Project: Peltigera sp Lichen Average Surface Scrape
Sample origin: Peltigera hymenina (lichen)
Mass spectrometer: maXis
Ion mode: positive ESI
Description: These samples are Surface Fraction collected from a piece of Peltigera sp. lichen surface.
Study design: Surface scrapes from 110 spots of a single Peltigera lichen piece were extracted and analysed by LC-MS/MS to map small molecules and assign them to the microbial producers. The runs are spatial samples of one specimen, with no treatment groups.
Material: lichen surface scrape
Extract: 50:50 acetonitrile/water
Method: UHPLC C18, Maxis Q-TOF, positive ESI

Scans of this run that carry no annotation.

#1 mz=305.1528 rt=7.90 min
│ Product m/z │ Height │
│ 305.1568 │ 100 │
│ 264.7453 │ 9 │
│ 74.9610 │ 9 │
│ 225.9282 │ 9 │
│ 274.2730 │ 8 │
│ 245.8857 │ 8 │
│ 178.1496 │ 8 │
│ 218.7699 │ 8 │
│ 232.0997 │ 8 │
│ 218.0728 │ 7 │
│ 263.0607 │ 7 │
│ 277.0422 │ 7 │
│ 206.1199 │ 7 │
│ 264.2144 │ 7 │
│ 230.1088 │ 7 │
│ 220.8799 │ 6 │
│ 281.9272 │ 6 │
│ 303.1072 │ 6 │

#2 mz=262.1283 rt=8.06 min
│ Product m/z │ Height │
│ 262.1312 │ 100 │
│ 190.9502 │ 47 │
│ 204.0132 │ 46 │
│ 209.8712 │ 46 │
│ 245.9044 │ 46 │
│ 153.1695 │ 41 │
│ 171.0852 │ 40 │
│ 147.0466 │ 38 │
│ 260.0634 │ 37 │
│ 244.0384 │ 36 │

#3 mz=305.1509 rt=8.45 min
│ Product m/z │ Height │
│ 263.8966 │ 100 │
│ 209.0450 │ 95 │
│ 249.9132 │ 84 │
│ 174.1399 │ 66 │
│ 204.8561 │ 62 │
│ 214.9626 │ 60 │
│ 115.0872 │ 57 │
│ 244.9883 │ 57 │
│ 215.0677 │ 53 │
│ 220.1086 │ 53 │
│ 129.1538 │ 51 │
│ 207.9644 │ 49 │
│ 301.0560 │ 49 │
│ 230.9370 │ 48 │
│ 247.1238 │ 48 │
│ 287.0127 │ 47 │
│ 292.7498 │ 47 │
│ 200.8619 │ 45 │

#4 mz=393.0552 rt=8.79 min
│ Product m/z │ Height │
│ 393.0609 │ 100 │
│ 391.0408 │ 24 │
│ 375.0562 │ 14 │
│ 365.0662 │ 12 │
│ 265.9218 │ 11 │
│ 291.0625 │ 11 │
│ 335.0396 │ 11 │
│ 391.0856 │ 11 │
│ 336.0253 │ 11 │
│ 337.0673 │ 10 │
│ 357.8736 │ 10 │
│ 274.2297 │ 9 │
│ 367.1694 │ 9 │
│ 297.0935 │ 9 │
│ 62.9927 │ 8 │
│ 87.0015 │ 8 │
│ 256.0636 │ 8 │
│ 309.0506 │ 8 │

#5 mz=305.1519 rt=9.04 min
│ Product m/z │ Height │
│ 305.1556 │ 100 │
│ 263.9091 │ 17 │
│ 193.1824 │ 13 │
│ 295.0225 │ 13 │
│ 89.1046 │ 11 │
│ 105.0379 │ 11 │
│ 151.0027 │ 10 │
│ 172.8633 │ 10 │
│ 281.9072 │ 10 │
│ 286.8882 │ 10 │
│ 303.0834 │ 10 │
│ 102.0506 │ 9 │
│ 248.0792 │ 9 │
│ 135.1621 │ 9 │
│ 237.9248 │ 9 │
│ 247.9570 │ 9 │
│ 160.9045 │ 9 │
│ 107.0938 │ 8 │

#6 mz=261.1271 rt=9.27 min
│ Product m/z │ Height │
│ 261.1296 │ 100 │
│ 236.9553 │ 9 │
│ 190.9423 │ 6 │
│ 180.9473 │ 6 │
│ 192.0523 │ 6 │
│ 143.9992 │ 5 │
│ 153.1033 │ 5 │
│ 241.1528 │ 5 │
│ 237.9091 │ 5 │
│ 241.1033 │ 5 │
│ 202.0143 │ 5 │
│ 244.2442 │ 5 │
│ 198.1237 │ 4 │
│ 152.1443 │ 4 │
│ 164.9149 │ 4 │
│ 219.9491 │ 4 │
│ 259.1147 │ 4 │
│ 131.0790 │ 4 │

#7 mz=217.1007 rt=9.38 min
│ Product m/z │ Height │
│ 217.1024 │ 100 │
│ 159.0384 │ 8 │
│ 176.9774 │ 7 │
│ 210.2525 │ 7 │
│ 177.9718 │ 7 │
│ 177.0728 │ 6 │
│ 120.9530 │ 6 │
│ 144.9834 │ 6 │
│ 138.8428 │ 5 │

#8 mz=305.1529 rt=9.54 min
│ Product m/z │ Height │
│ 281.9181 │ 100 │
│ 131.9787 │ 59 │
│ 286.9054 │ 55 │
│ 281.0311 │ 54 │
│ 246.0710 │ 53 │
│ 206.9643 │ 52 │
│ 234.9869 │ 52 │
│ 287.0470 │ 52 │
│ 135.1194 │ 48 │
│ 246.8240 │ 44 │
│ 303.1458 │ 43 │
│ 263.9038 │ 42 │
│ 160.9016 │ 41 │
│ 191.1106 │ 41 │
│ 260.8001 │ 41 │
│ 106.0625 │ 40 │
│ 91.0541 │ 38 │
│ 173.9669 │ 38 │

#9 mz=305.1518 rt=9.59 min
│ Product m/z │ Height │
│ 303.1289 │ 100 │
│ 245.8999 │ 67 │
│ 271.0235 │ 59 │
│ 105.8863 │ 56 │
│ 230.0370 │ 52 │
│ 105.0319 │ 50 │
│ 227.8897 │ 50 │
│ 239.1609 │ 50 │
│ 203.9659 │ 49 │
│ 286.0061 │ 47 │
│ 184.8914 │ 46 │
│ 211.9853 │ 46 │
│ 279.9161 │ 46 │
│ 66.9455 │ 45 │
│ 145.0485 │ 45 │
│ 303.2121 │ 45 │
│ 118.8957 │ 43 │
│ 248.9550 │ 43 │

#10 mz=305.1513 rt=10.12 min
│ Product m/z │ Height │
│ 263.9038 │ 100 │
│ 245.8892 │ 64 │
│ 211.0438 │ 50 │
│ 187.1085 │ 47 │
│ 245.1095 │ 46 │
│ 254.8169 │ 46 │
│ 172.8551 │ 44 │
│ 286.9146 │ 43 │
│ 209.8830 │ 43 │
│ 109.1050 │ 42 │
│ 202.0934 │ 41 │
│ 247.0109 │ 41 │
│ 106.9166 │ 38 │
│ 170.2066 │ 35 │
│ 303.1173 │ 35 │
│ 258.8935 │ 34 │
│ 303.1902 │ 34 │
│ 248.8976 │ 32 │

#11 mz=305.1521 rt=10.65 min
│ Product m/z │ Height │
│ 141.8847 │ 100 │
│ 265.8608 │ 91 │
│ 278.9373 │ 83 │
│ 290.8324 │ 74 │
│ 284.7211 │ 73 │
│ 172.8580 │ 70 │
│ 284.0934 │ 70 │
│ 286.9150 │ 68 │
│ 95.0899 │ 67 │
│ 263.9073 │ 67 │
│ 291.9974 │ 67 │
│ 232.8617 │ 64 │
│ 163.1434 │ 62 │
│ 196.2345 │ 62 │
│ 303.1525 │ 62 │
│ 178.8705 │ 61 │
│ 202.8896 │ 61 │
│ 260.9122 │ 56 │

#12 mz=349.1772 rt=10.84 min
│ Product m/z │ Height │
│ 349.1824 │ 100 │
│ 328.0690 │ 11 │
│ 259.0733 │ 10 │
│ 182.2349 │ 10 │
│ 259.1021 │ 10 │
│ 297.9045 │ 10 │
│ 329.3247 │ 9 │
│ 127.0765 │ 9 │
│ 282.2456 │ 8 │
│ 195.1264 │ 8 │
│ 324.3555 │ 8 │
│ 333.1936 │ 8 │
│ 236.0250 │ 8 │
│ 249.8881 │ 7 │
│ 275.8908 │ 7 │
│ 195.9335 │ 7 │
│ 323.1916 │ 7 │
│ 347.1795 │ 7 │
